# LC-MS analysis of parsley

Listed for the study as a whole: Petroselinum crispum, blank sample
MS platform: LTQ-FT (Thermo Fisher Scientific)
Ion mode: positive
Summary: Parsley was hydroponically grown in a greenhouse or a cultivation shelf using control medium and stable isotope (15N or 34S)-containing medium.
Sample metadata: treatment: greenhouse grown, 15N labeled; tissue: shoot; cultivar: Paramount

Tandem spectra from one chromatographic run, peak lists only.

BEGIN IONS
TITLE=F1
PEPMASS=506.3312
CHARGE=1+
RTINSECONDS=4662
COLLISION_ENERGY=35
155.0766 13
217.2032 33
253.0820 17
254.2562 71
256.0822 76
276.2061 20
282.3235 42
302.0194 22
308.9642 13
314.2298 27
327.0224 43
343.9509 15
381.9403 12
386.2740 14
395.1219 10
426.1773 22
462.4214 19
470.8665 100
471.5564 65
487.8528 69
488.6961 50
489.5706 17
END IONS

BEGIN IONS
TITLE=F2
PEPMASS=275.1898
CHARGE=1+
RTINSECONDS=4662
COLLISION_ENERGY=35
145.0070 100
145.9648 76
162.9380 72
164.0683 52
257.1783 18
258.1479 46
END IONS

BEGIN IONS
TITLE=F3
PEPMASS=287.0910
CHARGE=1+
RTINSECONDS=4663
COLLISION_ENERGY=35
201.0150 3
202.1608 7
202.9672 100
END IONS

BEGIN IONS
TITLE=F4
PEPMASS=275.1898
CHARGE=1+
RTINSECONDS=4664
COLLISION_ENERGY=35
144.9935 100
146.0008 78
163.0012 69
163.9987 53
257.1036 17
258.1423 47
END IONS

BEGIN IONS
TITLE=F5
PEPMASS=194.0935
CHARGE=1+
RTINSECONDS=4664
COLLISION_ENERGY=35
101.9570 6
115.9421 13
118.8642 3
129.9285 8
131.0278 10
131.9872 5
132.9680 45
134.0780 19
144.0821 18
146.9762 32
151.1412 4
161.0331 24
162.0198 34
163.0486 98
165.0507 70
175.0979 5
177.1002 8
179.0192 100
END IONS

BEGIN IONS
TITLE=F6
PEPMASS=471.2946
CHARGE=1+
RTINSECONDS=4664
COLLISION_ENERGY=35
201.0977 7
217.2037 19
231.2926 5
233.1947 6
235.0886 17
247.1400 5
257.1890 5
277.2293 6
289.3489 7
297.1692 8
301.3268 6
307.3404 6
309.3414 100
325.2318 10
343.2793 15
351.3652 6
379.0775 5
399.2565 8
417.3328 31
430.1032 5
435.2381 25
453.3061 41
END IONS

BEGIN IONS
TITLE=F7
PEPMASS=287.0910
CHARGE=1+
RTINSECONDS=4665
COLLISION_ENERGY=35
200.9704 3
202.0044 4
203.0330 100
END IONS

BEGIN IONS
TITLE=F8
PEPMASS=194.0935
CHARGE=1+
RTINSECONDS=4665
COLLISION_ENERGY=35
102.0565 4
116.0454 11
118.9590 3
130.0180 7
131.0391 8
132.0233 4
132.9915 42
134.0702 18
144.0369 15
147.0345 30
151.0294 4
161.0671 30
162.0268 30
163.0014 98
164.9601 67
175.1406 3
177.1032 6
178.9932 100
END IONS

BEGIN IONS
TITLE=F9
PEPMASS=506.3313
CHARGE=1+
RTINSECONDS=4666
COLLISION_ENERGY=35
155.1807 15
205.2473 14
256.3181 33
268.2206 8
270.8121 11
295.2863 14
296.2993 13
310.2399 7
311.2532 7
313.3635 11
355.1971 9
376.9617 9
433.2178 11
447.2321 9
449.2162 19
457.7648 8
465.8727 11
471.3055 19
472.2685 24
489.1364 100
489.8171 7
490.6580 9
END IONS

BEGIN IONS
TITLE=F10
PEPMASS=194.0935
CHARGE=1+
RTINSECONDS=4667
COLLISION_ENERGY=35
102.0602 4
116.0806 12
118.9717 3
130.0568 6
131.0225 8
132.0547 6
132.9949 44
134.0201 18
144.0069 13
147.0118 32
151.1138 3
161.0708 28
162.0042 29
163.0081 99
164.9689 71
175.0049 4
177.1225 7
179.0508 100
END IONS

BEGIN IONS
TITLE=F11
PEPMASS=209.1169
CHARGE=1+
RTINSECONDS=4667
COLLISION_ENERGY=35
120.9642 3
122.0281 4
150.0493 4
152.0095 2
163.0498 3
167.0461 3
167.9969 40
169.0509 100
177.1184 4
178.0469 18
179.0206 7
180.1624 3
181.1625 17
182.0432 46
194.0338 9
195.0593 73
END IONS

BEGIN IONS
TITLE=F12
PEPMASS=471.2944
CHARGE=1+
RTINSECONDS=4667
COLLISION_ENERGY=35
147.0331 5
217.1647 24
231.0391 4
233.1664 7
235.1426 15
247.1300 6
277.2180 7
283.1629 5
289.1796 5
307.1230 6
309.3140 100
319.3188 5
325.3458 13
343.3073 13
351.1082 4
361.3550 8
379.2928 5
393.4515 4
417.3005 38
430.0466 5
435.3946 24
453.1599 39
END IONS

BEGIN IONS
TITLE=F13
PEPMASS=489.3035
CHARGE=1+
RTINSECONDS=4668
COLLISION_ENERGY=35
146.9828 8
215.1204 13
221.0446 3
233.1674 17
251.1832 14
269.0920 5
289.3004 10
307.1971 14
325.2285 100
471.4000 40
END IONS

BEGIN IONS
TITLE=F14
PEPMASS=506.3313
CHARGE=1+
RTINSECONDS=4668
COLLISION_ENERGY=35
150.8100 10
281.2409 23
282.2720 17
293.1216 12
296.1854 15
327.8282 13
335.3536 11
343.0297 12
349.2131 12
353.0235 13
375.4304 19
381.4290 14
405.3965 14
414.8361 16
419.1935 13
445.2699 13
449.0569 23
471.2492 24
472.3081 38
479.5751 11
488.3597 18
489.2887 100
END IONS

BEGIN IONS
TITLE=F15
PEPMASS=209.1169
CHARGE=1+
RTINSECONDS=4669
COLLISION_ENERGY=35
121.9722 4
150.0706 6
163.0534 3
168.1352 50
169.0029 100
178.1211 20
179.1488 6
179.9986 4
181.0193 15
182.1055 61
194.0859 9
195.1750 78
END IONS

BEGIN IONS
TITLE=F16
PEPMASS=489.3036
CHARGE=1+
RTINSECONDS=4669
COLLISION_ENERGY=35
147.0917 10
151.1414 4
215.2563 14
221.0646 5
233.1496 16
235.1613 3
251.2399 12
281.0884 3
289.2384 12
307.2710 16
325.1872 100
433.2368 2
453.2356 2
457.1916 2
471.2542 39
END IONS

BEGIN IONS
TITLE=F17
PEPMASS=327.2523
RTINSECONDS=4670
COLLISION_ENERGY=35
111.0711 3
128.9826 4
132.9847 6
143.0121 3
155.0426 2
175.0321 4
177.0099 2
213.0344 6
217.1655 19
227.1582 3
235.1874 32
237.1855 4
249.1719 7
250.9451 14
253.0692 5
281.1329 3
291.3523 4
298.2991 4
309.1746 100
END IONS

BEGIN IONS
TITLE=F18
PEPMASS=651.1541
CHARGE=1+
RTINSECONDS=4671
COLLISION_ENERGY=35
271.0656 100
403.1564 2
433.0880 5
475.0699 3
519.1259 60
565.2177 5
END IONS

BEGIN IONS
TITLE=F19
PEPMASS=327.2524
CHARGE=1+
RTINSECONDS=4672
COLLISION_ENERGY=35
108.9934 2
128.9647 3
132.9304 5
137.0595 2
143.0174 3
155.0752 3
174.9703 3
213.1628 4
217.1344 16
227.0412 4
235.2130 32
237.2478 3
249.2241 8
250.9693 13
253.0756 5
270.2306 2
281.2318 2
291.1218 3
299.2407 3
309.1921 100
END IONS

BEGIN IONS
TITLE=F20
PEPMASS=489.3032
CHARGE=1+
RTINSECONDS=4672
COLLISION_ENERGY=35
146.9754 12
165.0674 5
215.1141 13
217.1638 4
221.0213 7
233.2133 14
235.2087 5
251.1270 19
269.2424 6
271.0797 4
289.2522 15
295.1985 3
307.2519 9
310.6957 3
325.2332 100
359.0339 3
431.1384 4
434.5167 2
453.3298 2
471.2549 50
END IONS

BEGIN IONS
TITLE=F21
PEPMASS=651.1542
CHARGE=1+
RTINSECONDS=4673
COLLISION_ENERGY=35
271.0631 100
433.1303 5
475.1352 4
519.0715 62
565.0566 4
END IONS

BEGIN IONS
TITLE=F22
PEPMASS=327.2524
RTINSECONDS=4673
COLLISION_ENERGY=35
110.9739 3
129.0712 5
132.9854 5
143.0058 3
154.9783 2
174.9563 4
213.0560 6
217.1698 16
227.0710 4
235.2038 28
237.1619 4
239.1678 2
249.2327 7
250.8706 11
253.2582 4
281.3276 2
291.3084 5
298.2571 3
299.2116 3
309.2007 100
END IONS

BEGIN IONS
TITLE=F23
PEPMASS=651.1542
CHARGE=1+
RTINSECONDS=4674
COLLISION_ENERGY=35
271.0247 100
272.0777 85
404.3257 2
433.1853 4
434.0546 8
476.0642 4
502.1109 2
519.2150 37
520.1428 96
565.3390 2
566.0735 10
633.8979 3
END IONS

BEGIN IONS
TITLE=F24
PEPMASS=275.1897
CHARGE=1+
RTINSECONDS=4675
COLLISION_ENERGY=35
145.0024 100
162.9681 70
257.1145 34
END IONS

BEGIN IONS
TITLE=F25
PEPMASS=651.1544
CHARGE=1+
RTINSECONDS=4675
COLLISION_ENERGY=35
271.0263 100
403.2125 3
433.0986 6
475.0211 3
519.0952 60
565.1317 7
END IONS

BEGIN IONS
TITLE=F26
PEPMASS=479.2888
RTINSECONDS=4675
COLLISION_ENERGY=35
337.2422 100
461.2246 6
END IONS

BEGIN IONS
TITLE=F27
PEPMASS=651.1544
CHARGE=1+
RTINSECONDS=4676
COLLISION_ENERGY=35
270.9951 100
272.0632 88
404.2960 3
433.1870 5
434.0959 6
475.0071 2
476.1494 5
484.0687 3
502.0225 4
519.0641 27
520.1595 78
565.5643 3
566.1714 7
END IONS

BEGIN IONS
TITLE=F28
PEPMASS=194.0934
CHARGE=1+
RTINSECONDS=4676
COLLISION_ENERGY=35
103.0724 3
116.9801 11
131.0061 9
132.1069 12
132.9962 15
133.9607 45
135.0691 17
138.0103 8
145.1376 15
147.0264 9
148.0618 33
152.0330 3
160.9546 4
162.0123 35
163.0052 42
163.9986 100
165.0620 20
165.9999 67
176.0947 4
178.0410 8
179.1362 18
179.9856 95
END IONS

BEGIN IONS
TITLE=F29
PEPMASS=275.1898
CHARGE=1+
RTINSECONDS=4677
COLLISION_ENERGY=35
145.0092 100
162.9627 65
257.1647 33
END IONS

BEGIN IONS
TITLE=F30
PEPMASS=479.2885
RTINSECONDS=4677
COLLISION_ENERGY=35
337.2154 100
461.4013 4
END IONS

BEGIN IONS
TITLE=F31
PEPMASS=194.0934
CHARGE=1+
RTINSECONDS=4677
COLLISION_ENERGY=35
102.9410 3
116.1533 3
117.0622 8
131.0349 9
132.1388 9
132.9923 17
133.9808 47
134.9819 15
138.0960 5
145.0542 14
147.0161 7
148.0391 35
152.0896 5
161.0125 4
162.0434 33
163.1418 50
163.9767 96
164.9975 18
166.0126 63
176.0743 5
178.0355 8
180.0800 100
END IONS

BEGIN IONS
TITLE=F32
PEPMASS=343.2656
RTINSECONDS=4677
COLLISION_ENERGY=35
307.2958 5
314.3902 11
325.2562 100
END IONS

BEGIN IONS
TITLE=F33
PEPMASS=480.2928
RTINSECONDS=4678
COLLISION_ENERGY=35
337.2506 13
338.3102 100
462.1388 6
END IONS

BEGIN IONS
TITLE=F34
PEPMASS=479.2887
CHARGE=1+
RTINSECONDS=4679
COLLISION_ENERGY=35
337.3073 100
461.2997 4
END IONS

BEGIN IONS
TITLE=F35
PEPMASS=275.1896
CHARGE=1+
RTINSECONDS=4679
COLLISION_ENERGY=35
144.9909 100
163.0138 64
257.1422 34
END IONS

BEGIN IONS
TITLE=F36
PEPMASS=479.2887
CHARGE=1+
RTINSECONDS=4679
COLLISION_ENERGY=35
337.4940 15
338.3842 100
462.2365 6
END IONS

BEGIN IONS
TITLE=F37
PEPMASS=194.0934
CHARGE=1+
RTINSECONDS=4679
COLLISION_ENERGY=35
116.0326 3
117.0662 10
131.0131 8
131.9747 10
133.0139 15
134.0011 38
135.0547 17
138.0347 6
144.9710 13
147.0945 8
147.9926 30
151.9749 5
160.9476 3
162.0014 30
162.9886 45
164.0745 92
164.9576 15
165.9308 64
176.0638 3
178.0847 9
179.0204 12
180.0158 100
END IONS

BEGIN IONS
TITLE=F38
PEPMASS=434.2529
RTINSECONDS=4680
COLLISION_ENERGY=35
176.2145 13
215.1437 10
254.8853 15
271.2466 47
272.1432 100
283.2816 28
330.2561 59
331.3123 9
343.3694 11
353.0692 10
360.1505 10
371.1434 12
378.3393 11
382.6518 10
390.3050 19
393.0871 29
399.2045 12
406.4311 10
415.2332 10
416.1607 95
417.2288 29
420.0956 10
END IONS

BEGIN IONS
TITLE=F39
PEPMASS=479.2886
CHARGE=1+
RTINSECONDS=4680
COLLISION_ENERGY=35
337.2399 11
338.2931 100
462.1671 6
END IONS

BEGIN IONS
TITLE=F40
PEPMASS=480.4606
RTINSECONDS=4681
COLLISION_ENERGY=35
337.4998 19
338.2815 100
462.1840 5
END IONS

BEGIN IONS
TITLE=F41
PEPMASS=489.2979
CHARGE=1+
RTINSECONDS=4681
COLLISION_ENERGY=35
147.0809 8
149.1587 2
164.9045 2
187.1490 4
215.2735 15
221.2052 5
233.2511 15
235.2071 3
251.1165 14
269.1323 10
289.2846 22
306.7631 4
325.3405 100
327.0930 3
329.2366 2
383.2973 4
407.2372 2
415.2890 3
429.4216 2
443.4892 4
471.3278 44
480.2425 2
END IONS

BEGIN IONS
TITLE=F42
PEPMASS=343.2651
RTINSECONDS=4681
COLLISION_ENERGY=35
307.2678 4
315.3353 4
325.2621 100
END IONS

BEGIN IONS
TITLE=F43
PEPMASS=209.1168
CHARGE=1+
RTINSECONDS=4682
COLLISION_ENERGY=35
168.0591 37
177.0331 7
181.0989 12
193.9962 100
END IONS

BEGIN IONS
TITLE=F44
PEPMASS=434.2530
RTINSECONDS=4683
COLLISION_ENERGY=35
169.0840 12
254.2273 23
264.8703 11
271.0589 69
272.1494 100
278.2125 9
312.1814 9
314.0922 9
320.0057 15
322.2781 11
358.2192 12
365.6928 10
376.3273 16
389.4414 20
392.7942 13
397.9226 18
399.2768 21
415.3418 64
416.2589 75
417.2479 53
420.2710 16
425.1499 30
END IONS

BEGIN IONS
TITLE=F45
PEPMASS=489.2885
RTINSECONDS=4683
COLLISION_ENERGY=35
146.9967 16
187.1531 2
208.7670 2
215.1112 24
217.2468 4
221.2017 9
233.1827 14
251.1120 21
269.2306 5
281.2083 3
289.2447 10
297.2663 2
307.3079 22
311.1613 3
325.2205 100
327.1747 2
429.1933 2
431.4246 2
443.4717 2
445.3654 5
471.3738 48
END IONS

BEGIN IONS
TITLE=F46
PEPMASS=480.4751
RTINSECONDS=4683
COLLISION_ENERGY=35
337.3495 13
338.2948 100
462.2150 5
END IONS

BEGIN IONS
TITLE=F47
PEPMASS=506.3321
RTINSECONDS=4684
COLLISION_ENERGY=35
175.1260 16
208.2106 33
255.0174 37
268.1916 25
298.0591 18
302.0245 100
308.3175 26
313.2503 33
314.2100 38
319.3823 57
347.3584 30
395.2159 31
401.8926 20
405.0699 45
408.1247 23
446.7322 20
450.5258 27
470.9333 42
475.0427 50
478.6826 17
488.3125 79
489.5638 37
END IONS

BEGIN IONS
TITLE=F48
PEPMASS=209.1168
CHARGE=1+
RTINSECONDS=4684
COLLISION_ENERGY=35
167.9754 36
177.0506 7
181.0372 11
194.0529 100
END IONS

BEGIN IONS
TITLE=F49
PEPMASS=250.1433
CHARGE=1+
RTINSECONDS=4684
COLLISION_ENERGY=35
108.8496 14
114.8836 10
123.9614 22
136.0256 73
164.0708 8
166.2012 10
175.1900 13
176.9739 46
186.9004 11
204.0823 55
205.1752 15
208.2384 27
213.2584 23
214.2546 24
218.0170 26
219.2559 9
220.0891 57
222.1367 67
232.2188 100
233.9603 17
243.0776 14
END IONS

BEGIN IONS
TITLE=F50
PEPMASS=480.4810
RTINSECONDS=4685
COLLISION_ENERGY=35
337.5182 17
338.3219 100
462.3294 5
END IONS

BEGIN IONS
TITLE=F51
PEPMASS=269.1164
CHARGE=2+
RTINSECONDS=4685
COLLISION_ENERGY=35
96.8906 6
153.0591 6
159.1242 7
174.7334 10
185.2229 7
195.1301 9
197.2681 10
208.9924 14
212.0604 8
213.0379 8
223.1811 9
225.1426 12
227.0997 26
228.0041 10
233.2509 13
239.3746 9
241.0598 19
251.1853 100
253.0817 14
254.1351 20
259.6326 10
261.7479 7
END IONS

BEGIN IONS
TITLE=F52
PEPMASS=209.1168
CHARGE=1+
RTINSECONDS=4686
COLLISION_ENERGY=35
167.9821 33
177.0470 6
181.0398 9
194.0443 100
END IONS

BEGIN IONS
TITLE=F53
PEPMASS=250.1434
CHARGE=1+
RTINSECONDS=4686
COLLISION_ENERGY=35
94.9323 6
117.0433 16
148.0556 9
149.1378 20
165.9767 12
174.0343 15
175.9616 7
180.0889 20
187.1755 6
189.9479 12
203.1451 6
204.2425 51
207.9740 36
218.1884 15
229.0206 100
229.7753 30
231.9820 75
235.1137 25
235.8541 8
237.8462 35
240.9403 17
243.1675 27
END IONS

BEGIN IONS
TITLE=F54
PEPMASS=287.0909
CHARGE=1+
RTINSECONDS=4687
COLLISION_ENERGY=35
201.0650 3
202.9417 100
END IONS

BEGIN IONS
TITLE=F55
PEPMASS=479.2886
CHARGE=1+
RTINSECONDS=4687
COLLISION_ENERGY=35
337.3159 28
339.2960 100
463.2472 8
END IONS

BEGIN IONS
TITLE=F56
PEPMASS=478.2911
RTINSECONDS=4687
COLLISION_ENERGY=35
240.1068 2
254.3113 2
337.3354 100
460.4258 8
END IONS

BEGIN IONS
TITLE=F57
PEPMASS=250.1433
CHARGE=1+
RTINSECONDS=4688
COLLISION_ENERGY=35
96.0138 26
106.0491 13
136.0014 12
151.0585 14
158.9921 21
167.9510 30
174.1635 24
179.9381 24
182.8762 11
190.8002 11
204.1420 68
206.9829 21
208.2187 25
217.0517 10
218.0111 23
219.1367 10
222.2710 52
229.2913 100
229.9437 15
232.1963 51
235.2766 28
237.7652 44
END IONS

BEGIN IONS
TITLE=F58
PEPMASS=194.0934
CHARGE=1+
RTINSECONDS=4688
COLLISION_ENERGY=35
101.9973 4
115.9784 12
119.0339 3
129.9324 8
130.9635 9
132.0850 6
132.9562 39
134.0497 17
144.0339 15
147.0824 31
151.0487 4
161.0182 28
161.9957 31
162.9904 94
164.9451 68
175.0823 3
177.0222 8
178.9928 100
END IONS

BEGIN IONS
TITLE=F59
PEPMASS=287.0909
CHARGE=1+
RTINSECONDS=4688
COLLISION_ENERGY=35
200.9890 4
202.1239 5
203.0177 100
END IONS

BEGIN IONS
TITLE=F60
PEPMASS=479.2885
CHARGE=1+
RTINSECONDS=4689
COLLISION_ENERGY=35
337.2667 29
339.3227 100
463.2105 8
END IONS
